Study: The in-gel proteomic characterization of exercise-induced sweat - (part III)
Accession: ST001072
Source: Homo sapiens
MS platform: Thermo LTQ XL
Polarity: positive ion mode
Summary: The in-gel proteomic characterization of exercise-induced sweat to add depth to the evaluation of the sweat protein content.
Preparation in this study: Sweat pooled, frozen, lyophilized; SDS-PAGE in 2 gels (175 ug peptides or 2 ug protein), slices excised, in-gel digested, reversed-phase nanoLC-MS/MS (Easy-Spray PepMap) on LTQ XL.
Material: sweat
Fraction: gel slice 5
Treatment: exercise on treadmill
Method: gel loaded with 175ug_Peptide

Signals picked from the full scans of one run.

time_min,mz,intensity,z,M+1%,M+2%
14.58,587.854,4.0e3,-,-,-
14.58,376.887,3.5e3,-,-,-
14.61,614.810,6.1e3,-,-,-
14.61,727.782,6.1e3,-,-,-
14.61,567.833,5.6e3,-,-,-
14.61,582.802,5.0e3,-,-,-
14.61,400.985,4.3e3,-,-,-
14.61,600.866,3.7e3,-,-,-
14.61,591.769,3.2e3,-,-,-
14.63,625.784,7.5e3,-,-,-
14.63,569.824,5.8e3,-,-,-
14.63,452.881,5.2e3,-,-,-
14.63,687.789,4.5e3,-,-,-
14.63,946.802,4.4e3,-,-,-
14.63,374.904,2.8e3,-,-,-
14.65,693.806,6.1e3,-,-,-
14.65,674.853,5.3e3,-,-,-
14.65,515.891,4.7e3,-,-,-
14.65,805.730,4.0e3,-,-,-
14.73,602.846,3.9e3,-,-,-
14.76,430.854,1.1e4,-,-,-
14.76,827.807,5.1e3,-,-,-
14.76,787.749,4.7e3,-,-,-
14.76,570.827,4.1e3,-,-,-
14.79,832.760,4.2e3,-,-,-
14.79,615.829,4.0e3,-,-,-
14.79,1030.693,3.5e3,-,-,-
14.82,566.829,7.7e3,-,-,-
14.82,1114.729,6.7e3,-,-,-
14.82,745.749,6.3e3,-,-,-
14.82,859.782,4.5e3,-,-,-
14.82,852.772,3.6e3,-,-,-
14.82,571.764,2.7e3,-,-,-
14.85,691.767,4.5e3,-,-,-
14.85,689.829,3.7e3,-,-,-
14.85,425.959,3.3e3,-,-,-
14.89,356.070,3.9e3,-,-,-
14.89,598.868,3.9e3,-,-,-
14.91,1163.670,6.6e3,-,-,-
14.91,487.823,4.4e3,-,-,-
14.91,959.740,3.9e3,-,-,-
14.91,791.781,3.6e3,-,-,-
14.91,590.868,3.5e3,-,-,-
14.94,696.786,5.9e3,-,-,-
14.94,705.800,5.8e3,-,-,-
14.94,844.817,4.7e3,-,-,-
14.94,578.883,4.5e3,-,-,-
14.96,788.741,4.3e3,-,-,-
14.96,354.895,3.3e3,-,-,-
14.96,361.851,3.2e3,-,-,-
14.96,849.741,3.1e3,-,-,-
14.99,606.773,6.4e3,-,-,-
14.99,722.851,4.4e3,-,-,-
15.01,1521.926,4.2e3,-,-,-
15.01,857.741,3.5e3,-,-,-
15.01,570.867,3.3e3,-,-,-
15.11,403.852,5.0e3,-,-,-
15.11,669.785,4.9e3,-,-,-
15.11,750.786,4.1e3,-,-,-
15.11,713.794,4.0e3,-,-,-
15.16,628.786,1.0e4,-,-,-
15.16,843.754,3.8e3,-,-,-
15.16,836.799,3.3e3,-,-,-
15.18,442.908,5.5e3,-,-,-
15.18,756.803,3.9e3,-,-,-
15.24,734.846,5.2e3,-,-,-
15.24,814.818,4.8e3,-,-,-
15.24,709.816,4.6e3,-,-,-
15.24,620.827,3.7e3,-,-,-
15.24,634.805,3.6e3,-,-,-
15.24,712.761,2.9e3,-,-,-
15.24,560.813,2.6e3,-,-,-
15.26,421.862,3.9e3,-,-,-
15.26,587.854,3.7e3,-,-,-
15.26,772.769,3.6e3,-,-,-
15.26,775.808,3.1e3,-,-,-
15.26,468.911,3.0e3,-,-,-
15.29,569.825,7.6e3,-,-,-
15.29,874.746,4.8e3,-,-,-
15.29,617.811,3.6e3,-,-,-
15.29,496.880,2.9e3,-,-,-
15.32,745.789,5.4e3,-,-,-
15.32,888.678,4.1e3,-,-,-
15.39,360.915,7.0e3,-,-,-
15.39,425.959,4.0e3,-,-,-
15.47,875.745,6.6e3,-,-,-
15.47,832.763,4.1e3,-,-,-
15.47,722.850,3.9e3,-,-,-
15.47,833.766,3.9e3,-,-,-
15.47,470.886,3.8e3,-,-,-
15.47,374.904,3.0e3,-,-,-
15.52,494.849,6.2e3,-,-,-
15.52,373.900,4.9e3,-,-,-
15.52,872.706,4.5e3,-,-,-
15.52,750.763,4.4e3,-,-,-
15.52,590.853,3.9e3,-,-,-
15.52,892.776,3.7e3,-,-,-
15.55,587.791,3.4e3,-,-,-
15.55,671.763,2.9e3,-,-,-
15.58,907.690,3.7e3,-,-,-
15.58,891.717,3.1e3,-,-,-
15.59,1036.709,3.0e3,-,-,-
15.65,860.789,5.1e3,-,-,-
15.65,836.800,4.9e3,-,-,-
15.65,1163.668,4.1e3,-,-,-
15.65,778.784,4.0e3,-,-,-
15.65,487.823,2.5e3,-,-,-
15.67,830.783,4.7e3,-,-,-
15.67,362.853,4.1e3,-,-,-
15.67,615.830,3.8e3,-,-,-
15.68,360.029,4.0e3,-,-,-
15.68,619.766,3.2e3,-,-,-
15.68,567.833,3.0e3,-,-,-
15.68,565.786,2.7e3,-,-,-
15.68,578.821,2.6e3,-,-,-
15.74,541.790,3.8e3,-,-,-
15.74,408.920,3.7e3,-,-,-
15.74,1098.755,3.4e3,-,-,-
15.76,627.822,3.5e3,-,-,-
15.76,783.763,3.4e3,-,-,-
15.79,808.745,5.3e3,-,-,-
15.79,724.813,4.8e3,-,-,-
15.79,533.810,4.4e3,-,-,-
15.79,634.803,3.9e3,-,-,-
15.81,625.784,6.3e3,-,-,-
15.81,891.716,4.2e3,-,-,-
15.81,859.804,3.6e3,-,-,-
15.83,568.871,5.5e3,-,-,-
15.83,801.783,3.6e3,-,-,-
15.85,518.828,4.1e3,-,-,-
15.85,487.769,3.4e3,-,-,-
15.87,356.070,3.8e3,-,-,-
15.87,649.766,3.5e3,-,-,-
15.87,561.875,3.3e3,-,-,-
15.87,868.730,2.8e3,-,-,-
15.92,713.793,3.7e3,-,-,-
15.95,881.724,4.1e3,-,-,-
15.95,615.829,3.3e3,-,-,-
15.95,770.779,3.1e3,-,-,-
15.95,713.875,2.8e3,-,-,-
15.97,556.888,4.9e3,-,-,-
15.97,705.800,4.2e3,-,-,-
15.97,484.853,4.2e3,-,-,-
15.97,807.726,2.7e3,-,-,-
16.03,429.089,5.4e3,-,-,-
16.03,745.786,3.8e3,-,-,-
16.03,578.883,3.4e3,-,-,-
16.06,959.740,3.9e3,-,-,-
16.08,754.806,5.2e3,-,-,-
16.08,578.821,2.8e3,-,-,-
16.10,706.842,5.3e3,-,-,-
16.10,517.844,3.4e3,-,-,-
16.10,366.932,2.9e3,-,-,-
16.10,524.901,2.5e3,-,-,-
16.12,727.782,4.5e3,-,-,-
16.12,510.824,3.4e3,-,-,-
16.12,778.786,3.0e3,-,-,-
16.12,875.744,3.0e3,-,-,-
16.12,591.807,2.8e3,-,-,-
16.14,566.889,5.3e3,-,-,-
16.14,787.746,3.8e3,-,-,-
16.16,442.846,4.4e3,-,-,-
16.16,469.889,3.2e3,-,-,-
16.18,452.881,4.5e3,-,-,-
16.18,614.810,3.8e3,-,-,-
16.18,844.816,3.1e3,-,-,-
16.18,607.779,2.7e3,-,-,-
16.22,801.784,4.1e3,-,-,-
16.22,619.807,3.8e3,-,-,-
16.22,408.919,2.7e3,-,-,-
16.22,745.749,5.5e3,-,-,-
16.22,860.787,5.0e3,-,-,-
16.22,682.892,2.7e3,-,-,-
16.22,451.861,2.1e3,-,-,-
16.26,724.814,4.2e3,-,-,-
16.26,627.821,3.2e3,-,-,-
16.26,738.770,2.9e3,-,-,-
16.29,588.838,7.4e3,-,-,-
16.29,598.870,3.7e3,-,-,-
16.29,872.705,3.6e3,-,-,-
16.32,587.854,5.7e3,-,-,-
16.39,591.806,4.2e3,-,-,-
16.39,749.765,3.0e3,-,-,-
16.39,783.776,2.9e3,-,-,-
16.42,616.269,4.8e3,-,-,-
16.42,709.815,3.7e3,-,-,-
16.46,669.784,3.4e3,-,-,-
16.46,357.068,2.8e3,-,-,-
16.46,366.932,2.6e3,-,-,-
16.46,374.854,2.4e3,-,-,-
16.49,362.854,4.5e3,-,-,-
16.49,533.810,3.8e3,-,-,-
16.49,469.889,2.4e3,-,-,-
16.51,561.875,4.2e3,-,-,-
16.51,634.803,3.1e3,-,-,-
16.51,568.871,3.1e3,-,-,-
16.51,654.806,2.3e3,-,-,-
16.54,454.901,7.9e3,-,-,-
16.54,379.917,3.0e3,-,-,-
16.54,671.764,2.4e3,-,-,-
